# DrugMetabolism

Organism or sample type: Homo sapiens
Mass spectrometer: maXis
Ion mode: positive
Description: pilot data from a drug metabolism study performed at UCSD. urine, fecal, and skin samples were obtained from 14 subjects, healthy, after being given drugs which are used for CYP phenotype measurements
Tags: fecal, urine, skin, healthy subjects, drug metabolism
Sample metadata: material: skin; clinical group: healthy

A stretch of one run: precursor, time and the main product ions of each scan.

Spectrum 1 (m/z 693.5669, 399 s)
strong (>30%): 693.565
medium (5-30%): 87.040 108.082 117.089 157.121 166.124 175.134 215.148 233.175 505.333

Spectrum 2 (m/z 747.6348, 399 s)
strong (>30%): 283.263
medium (5-30%): 284.262 743.567 744.566
weak (<5%): 147.105 195.776 216.177 265.172 744.842 747.632

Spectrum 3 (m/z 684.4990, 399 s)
strong (>30%): 108.084 117.088 137.103 175.132 233.175
medium (5-30%): 101.094 115.073 157.120 195.145 307.267

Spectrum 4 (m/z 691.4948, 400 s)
strong (>30%): 101.091 108.082 117.092 137.104 166.127 175.131 186.122 389.254 563.383 688.140

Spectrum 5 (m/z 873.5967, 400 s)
strong (>30%): 309.275 873.601
medium (5-30%): 117.086 186.125 233.173 869.662 870.624 870.681 871.109 871.659

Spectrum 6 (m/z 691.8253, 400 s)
strong (>30%): 101.096 108.083 115.075 117.088 137.104 166.129 175.132 244.168 688.616 689.541

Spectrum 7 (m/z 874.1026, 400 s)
strong (>30%): 309.281 872.596 874.099
medium (5-30%): 175.135 244.166 869.670 870.671 871.112 871.627 872.142

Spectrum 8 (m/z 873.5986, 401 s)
strong (>30%): 873.601
medium (5-30%): 175.130 309.274 331.222 869.665 870.665 871.082 871.133 871.628 871.687

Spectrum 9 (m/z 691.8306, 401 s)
strong (>30%): 108.081 117.089 137.104 166.127 175.132 195.150 215.146 227.199 233.176 309.276

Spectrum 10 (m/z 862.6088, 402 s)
strong (>30%): 115.075 117.088 186.121 244.164 273.187 331.231 563.378 858.580 858.662 859.080

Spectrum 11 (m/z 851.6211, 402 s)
strong (>30%): 87.040 101.092 108.083 117.090 157.123 175.133 233.178 262.194 283.265 291.218

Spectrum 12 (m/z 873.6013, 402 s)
strong (>30%): 873.601
medium (5-30%): 309.282 563.380 869.661 870.603 870.669 871.119 871.624 871.686
weak (<5%): 817.685

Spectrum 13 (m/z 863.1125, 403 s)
strong (>30%): 117.087 157.119 186.122 215.141 273.189 389.252 563.378 621.422 679.460 859.079

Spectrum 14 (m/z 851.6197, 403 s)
strong (>30%): 99.077 101.092 108.083 117.088 137.105 157.120 175.134 204.152 233.178 291.220

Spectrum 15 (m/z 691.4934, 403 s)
strong (>30%): 87.039 115.072 117.086 137.103 166.126 186.126 215.149 233.174 447.300 679.453

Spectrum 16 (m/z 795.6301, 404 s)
strong (>30%): 795.631
medium (5-30%): 283.260 309.280 310.280
weak (<5%): 227.202 228.204 284.273 311.291 791.675 793.609

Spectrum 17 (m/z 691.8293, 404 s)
strong (>30%): 99.077 101.094 108.083 115.073 117.089 137.105 157.116 175.132 233.175 309.280

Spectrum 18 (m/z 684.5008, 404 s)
strong (>30%): 99.076 108.082 117.088 137.103 166.126 175.133 176.137 233.171 681.561 682.566

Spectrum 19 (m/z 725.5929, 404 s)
strong (>30%): 725.590
medium (5-30%): 495.272 551.327 663.455 664.449 723.569
weak (<5%): 309.280 607.395 608.399 722.565

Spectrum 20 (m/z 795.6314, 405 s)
strong (>30%): 795.631
weak (<5%): 175.125 186.122 227.199 267.186 283.267 309.278 791.672 792.689 793.554

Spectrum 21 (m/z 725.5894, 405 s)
strong (>30%): 725.591
medium (5-30%): 663.450 723.578
weak (<5%): 283.261 495.268 551.327 551.362 607.385 608.393 664.463

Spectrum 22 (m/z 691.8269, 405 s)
strong (>30%): 108.083 117.088 137.103 166.128 175.131 185.114 195.147 215.146 233.174 621.426

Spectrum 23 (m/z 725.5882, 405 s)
strong (>30%): 725.590
medium (5-30%): 663.453
weak (<5%): 283.269 284.270 495.252 551.325 607.397 608.398 664.457 723.581

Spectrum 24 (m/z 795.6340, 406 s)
strong (>30%): 795.631
weak (<5%): 102.098 227.204 283.264 309.278 310.283 525.858 641.434 791.686 792.686

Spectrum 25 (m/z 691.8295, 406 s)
strong (>30%): 108.083 117.087 137.103 166.126 175.131 186.125 215.150 233.173
medium (5-30%): 87.040 206.137

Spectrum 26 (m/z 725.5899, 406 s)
strong (>30%): 725.591
medium (5-30%): 663.455
weak (<5%): 283.259 495.264 607.390 608.396 664.455 665.464 722.639 723.584

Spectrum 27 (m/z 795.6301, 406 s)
strong (>30%): 795.632
weak (<5%): 227.198 283.266 309.283 310.281 389.254 467.309 791.669 792.643 792.686

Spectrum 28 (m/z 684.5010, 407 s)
strong (>30%): 108.083 117.087 175.132 233.175 291.215 681.560 682.569
medium (5-30%): 137.105 157.119 166.129

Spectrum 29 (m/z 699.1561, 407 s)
strong (>30%): 117.088 233.175 283.264 438.281 525.358 525.850
medium (5-30%): 157.120 175.134 409.769 467.312

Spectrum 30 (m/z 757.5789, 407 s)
strong (>30%): 757.577
medium (5-30%): 438.289 521.879 753.618 754.543 754.616 755.594
weak (<5%): 305.855 412.378 441.205

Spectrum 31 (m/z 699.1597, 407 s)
strong (>30%): 117.089 247.828 273.192 283.265 305.871 409.266 467.306 505.338 679.462
medium (5-30%): 233.175

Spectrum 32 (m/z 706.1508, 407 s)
strong (>30%): 283.265 365.136 706.148
medium (5-30%): 117.088 175.134 227.204 233.166 284.266 349.263 366.141

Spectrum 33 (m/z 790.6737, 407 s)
strong (>30%): 283.266 309.279 310.283 790.682
medium (5-30%): 101.092 117.087 133.084 175.134 177.113 233.176

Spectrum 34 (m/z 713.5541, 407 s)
strong (>30%): 713.551
medium (5-30%): 87.039 175.129 186.128 215.144 621.416 679.466 710.607 711.140 711.572

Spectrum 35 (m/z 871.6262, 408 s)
strong (>30%): 175.132 186.120 389.254 418.293 447.292 505.327 563.381 679.456 795.525 871.618

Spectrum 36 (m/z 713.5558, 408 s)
strong (>30%): 713.557
medium (5-30%): 108.082 117.089 175.131 186.126 215.147 389.253 505.335 710.473 711.569

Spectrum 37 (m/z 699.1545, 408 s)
strong (>30%): 117.088 175.135 247.829 283.263 380.242 496.328 697.581
medium (5-30%): 267.183 447.294 467.810

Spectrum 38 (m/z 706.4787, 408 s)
strong (>30%): 283.263 365.141 706.483
medium (5-30%): 117.087 157.118 175.132 227.200 233.178 284.267 366.135

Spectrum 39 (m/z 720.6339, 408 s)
strong (>30%): 283.263 663.450
medium (5-30%): 284.265 439.197 447.291 495.274 505.335 607.405 664.450 720.629

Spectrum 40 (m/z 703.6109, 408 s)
strong (>30%): 283.265 284.268 365.137
medium (5-30%): 87.038 117.087 175.128 233.178 366.142 468.312 525.854

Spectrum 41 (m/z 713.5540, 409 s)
strong (>30%): 713.553
medium (5-30%): 117.088 137.105 175.134 710.461 711.141 711.572
weak (<5%): 505.339 563.367 621.410

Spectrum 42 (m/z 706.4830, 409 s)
strong (>30%): 283.264 284.267 365.138 706.483
medium (5-30%): 117.088 175.134 227.199 233.177 291.211 366.141

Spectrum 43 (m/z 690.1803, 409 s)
strong (>30%): 108.082 117.087 137.104 175.132 195.149 215.146 227.199 233.177
medium (5-30%): 224.169 447.294

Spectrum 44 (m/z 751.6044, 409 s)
strong (>30%): 751.605
medium (5-30%): 227.201 283.265 749.596
weak (<5%): 228.208 244.160 253.190 284.269 634.032 749.550

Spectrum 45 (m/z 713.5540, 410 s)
strong (>30%): 711.576 713.556
medium (5-30%): 99.076 175.133 195.145 233.171 710.804 711.467
weak (<5%): 117.088 711.421

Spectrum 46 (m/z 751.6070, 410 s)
strong (>30%): 751.607
medium (5-30%): 227.200 283.266 749.586
weak (<5%): 195.147 284.262 291.222 311.288 367.284 495.320

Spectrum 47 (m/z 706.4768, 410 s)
strong (>30%): 283.263 284.270 365.139 706.484
medium (5-30%): 99.076 117.089 175.132 227.199 290.155 363.916

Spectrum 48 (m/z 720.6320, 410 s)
strong (>30%): 283.262 720.634
medium (5-30%): 117.087 284.266 438.278 495.259 551.329 607.393 663.450 664.455

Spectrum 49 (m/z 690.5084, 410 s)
strong (>30%): 108.083 117.088 137.105 166.126 175.133 195.148 227.199 233.174 273.193 505.339

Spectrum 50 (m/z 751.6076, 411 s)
strong (>30%): 751.604
weak (<5%): 108.084 115.075 137.105 186.122 215.145 227.199 259.848 283.256 747.651

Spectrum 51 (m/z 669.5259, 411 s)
strong (>30%): 667.552 669.529
medium (5-30%): 217.104 287.275 309.284 311.306 325.197 365.137 666.641 667.401

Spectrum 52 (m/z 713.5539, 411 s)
strong (>30%): 711.574 713.555
medium (5-30%): 117.089 175.135
weak (<5%): 186.118 233.173 255.162 447.293 496.823 711.418

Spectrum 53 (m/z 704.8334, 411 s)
strong (>30%): 283.263 365.137
medium (5-30%): 101.093 117.089 175.133 227.200 283.217 284.267 366.136
weak (<5%): 291.219

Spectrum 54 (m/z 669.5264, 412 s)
strong (>30%): 669.528
medium (5-30%): 309.280 311.300 667.551
weak (<5%): 99.082 267.111 365.134 409.386 652.656 667.395

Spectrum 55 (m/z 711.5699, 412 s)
strong (>30%): 711.574
medium (5-30%): 99.076 108.084 175.130 227.201 291.221 366.148 707.571 708.586 709.588

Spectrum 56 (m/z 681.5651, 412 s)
strong (>30%): 108.083 117.088 175.132 337.105 365.138 681.562
medium (5-30%): 137.104 166.124 233.176 366.140

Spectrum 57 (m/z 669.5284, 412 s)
strong (>30%): 667.552 669.529
medium (5-30%): 666.565
weak (<5%): 108.099 131.085 205.193 228.205 325.207 365.134 666.642

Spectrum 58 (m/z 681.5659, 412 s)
strong (>30%): 117.089 175.132 233.178 337.104 365.137 681.563
medium (5-30%): 99.077 108.083 115.070 366.140

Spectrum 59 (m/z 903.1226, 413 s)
strong (>30%): 901.618 903.121
medium (5-30%): 101.093 186.126 233.173 563.368 899.676 900.165 900.643 901.143

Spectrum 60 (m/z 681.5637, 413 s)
strong (>30%): 117.089 175.131 337.106 365.136 681.564
medium (5-30%): 108.083 115.071 137.105 233.174 366.141

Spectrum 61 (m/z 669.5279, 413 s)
strong (>30%): 669.528
medium (5-30%): 365.142 666.628 667.550
weak (<5%): 214.135 309.276 643.637 666.028 666.573 667.439

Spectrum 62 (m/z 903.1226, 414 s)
strong (>30%): 901.614 903.122
medium (5-30%): 899.686 900.140 900.644
weak (<5%): 272.175 447.291 630.433 899.143 901.144

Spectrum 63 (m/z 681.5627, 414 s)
strong (>30%): 365.136 681.565
medium (5-30%): 108.083 115.073 117.089 137.105 175.132 233.174 337.104 366.143

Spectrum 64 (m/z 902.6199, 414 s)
strong (>30%): 902.623
medium (5-30%): 737.498 899.640 900.138 900.643
weak (<5%): 115.075 117.086 215.162 331.227 563.378

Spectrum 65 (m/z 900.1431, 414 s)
strong (>30%): 563.383 897.697 900.139
medium (5-30%): 99.077 233.176 255.269 283.262 447.295 737.509 896.686

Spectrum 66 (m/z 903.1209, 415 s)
strong (>30%): 903.124
medium (5-30%): 900.144 900.648 901.150
weak (<5%): 99.077 157.120 175.131 244.167 331.225 737.516

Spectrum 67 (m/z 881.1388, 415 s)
strong (>30%): 99.075 115.072 117.087 137.105 166.124 175.133 204.155 233.174 262.194 291.218

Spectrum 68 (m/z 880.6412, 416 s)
strong (>30%): 101.092 115.071 117.088 175.132 204.152 233.175 262.198 291.218
medium (5-30%): 99.077 159.137

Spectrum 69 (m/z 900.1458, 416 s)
strong (>30%): 389.254 621.421 900.143
medium (5-30%): 117.087 176.134 215.145 563.374 679.475 737.497 853.601

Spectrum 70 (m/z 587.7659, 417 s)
strong (>30%): 108.082 117.088 137.103 175.131 558.018 586.048
medium (5-30%): 87.041 115.068 173.122 233.170

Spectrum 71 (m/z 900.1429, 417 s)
strong (>30%): 115.072 117.088 215.149 389.253 447.293 563.388 679.456 897.694 900.145
medium (5-30%): 99.074

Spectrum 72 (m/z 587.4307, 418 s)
strong (>30%): 87.039 99.077 108.083 115.072 117.088 137.107 175.128 233.175 558.010
medium (5-30%): 204.152

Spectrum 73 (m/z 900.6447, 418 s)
strong (>30%): 157.100 175.133 273.158 563.378 621.419 737.499 853.584 897.681 900.653
medium (5-30%): 115.068

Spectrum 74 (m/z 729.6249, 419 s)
strong (>30%): 309.280
medium (5-30%): 310.283 725.587 726.594 727.597 729.629
weak (<5%): 547.411 685.429 725.829

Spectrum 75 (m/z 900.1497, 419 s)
strong (>30%): 115.067 117.089 157.101 175.134 186.125 244.163 621.428 795.542 897.731 900.144

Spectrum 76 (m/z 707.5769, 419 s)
strong (>30%): 707.578
medium (5-30%): 99.075 115.076 117.087 137.106 166.126 204.157 283.263 284.262 365.137

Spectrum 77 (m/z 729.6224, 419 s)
strong (>30%): 309.280
medium (5-30%): 310.282 725.598 726.591 727.591
weak (<5%): 195.140 727.529 729.615

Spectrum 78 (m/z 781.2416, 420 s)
strong (>30%): 115.073 117.089 175.132 233.171
medium (5-30%): 99.076 101.092 137.104 176.137 204.149 291.212

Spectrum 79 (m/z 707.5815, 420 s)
strong (>30%): 707.579
medium (5-30%): 117.089 175.134 233.177 283.266 284.267 291.219 365.138 366.141
weak (<5%): 227.201

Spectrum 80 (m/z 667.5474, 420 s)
strong (>30%): 667.548
medium (5-30%): 311.297 496.275 552.330 607.380 608.404 609.402 664.456 664.548 665.577

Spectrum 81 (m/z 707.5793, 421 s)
strong (>30%): 707.578
medium (5-30%): 233.175 283.263 365.133
weak (<5%): 108.083 137.101 157.123 284.270 366.139 505.332

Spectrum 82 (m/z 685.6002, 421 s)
strong (>30%): 309.278 682.566 683.571
medium (5-30%): 108.082 117.087 137.107 175.133 233.174 310.284 681.561

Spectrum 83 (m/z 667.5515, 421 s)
strong (>30%): 665.567 667.549
medium (5-30%): 325.192 551.325 552.328 608.393 664.453 664.556 664.596 665.522

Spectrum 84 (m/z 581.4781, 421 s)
strong (>30%): 579.496 581.475
medium (5-30%): 139.148 309.277 339.893 349.166 411.361 558.017 564.520 578.495

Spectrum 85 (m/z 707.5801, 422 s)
strong (>30%): 707.580
medium (5-30%): 117.088 233.174 283.266 365.138
weak (<5%): 108.084 137.105 175.133 284.266 366.138

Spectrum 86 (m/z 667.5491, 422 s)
strong (>30%): 667.551
medium (5-30%): 311.298 608.396 664.458 664.539 665.563
weak (<5%): 137.108 412.409 609.390 665.438

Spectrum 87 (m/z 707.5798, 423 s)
strong (>30%): 707.581
medium (5-30%): 365.139
weak (<5%): 137.102 157.118 166.124 175.132 283.266 309.282 366.144 704.506

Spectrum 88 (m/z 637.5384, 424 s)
strong (>30%): 637.540
weak (<5%): 279.117 309.279 325.204 328.204 331.214 337.106 566.972 635.526 635.570

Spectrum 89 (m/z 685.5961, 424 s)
strong (>30%): 309.280 682.569
medium (5-30%): 101.091 117.088 157.122 166.124 195.150 310.284 681.558 683.568

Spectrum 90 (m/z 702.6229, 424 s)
strong (>30%): 309.279 365.135
medium (5-30%): 115.060 117.089 137.104 175.135 233.172 283.264 310.286 702.621

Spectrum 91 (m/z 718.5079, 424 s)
strong (>30%): 283.266 663.453
medium (5-30%): 157.097 215.142 233.174 267.177 467.294 495.318 607.388 715.515

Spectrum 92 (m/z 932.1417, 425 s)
strong (>30%): 930.634 932.134
medium (5-30%): 175.128 389.248 477.281 795.542 797.567 929.172 929.672 930.201

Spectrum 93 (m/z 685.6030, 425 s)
strong (>30%): 309.279 682.569 683.565
medium (5-30%): 117.089 137.105 175.131 233.174 310.283 681.562
weak (<5%): 115.071

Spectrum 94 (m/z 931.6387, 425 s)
strong (>30%): 931.646
medium (5-30%): 157.120 244.171 447.302 896.700 927.673 928.657 929.179 929.670 930.134

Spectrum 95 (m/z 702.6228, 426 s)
strong (>30%): 175.131 309.280 310.285 365.141 702.618
medium (5-30%): 99.076 115.073 117.088 233.178 409.275

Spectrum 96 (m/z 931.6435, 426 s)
strong (>30%): 931.643
medium (5-30%): 117.088 175.130 186.122 206.137 563.391 928.697 929.163 929.663
weak (<5%): 927.527

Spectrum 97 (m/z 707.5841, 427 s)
strong (>30%): 707.580
medium (5-30%): 365.136
weak (<5%): 115.072 117.090 175.135 195.149 233.175 264.183 310.278 366.144

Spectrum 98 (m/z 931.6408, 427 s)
strong (>30%): 931.643
medium (5-30%): 87.040 157.100 563.384 621.412 929.147 929.674
weak (<5%): 175.132 186.116 206.145

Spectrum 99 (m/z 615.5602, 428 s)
strong (>30%): 283.264
medium (5-30%): 108.080 117.089 166.127 175.131 284.268
weak (<5%): 115.070 157.115 273.188 563.391

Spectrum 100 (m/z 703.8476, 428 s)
strong (>30%): 175.131 309.281 365.141
medium (5-30%): 108.083 117.087 157.121 215.166 233.172 291.217 310.279
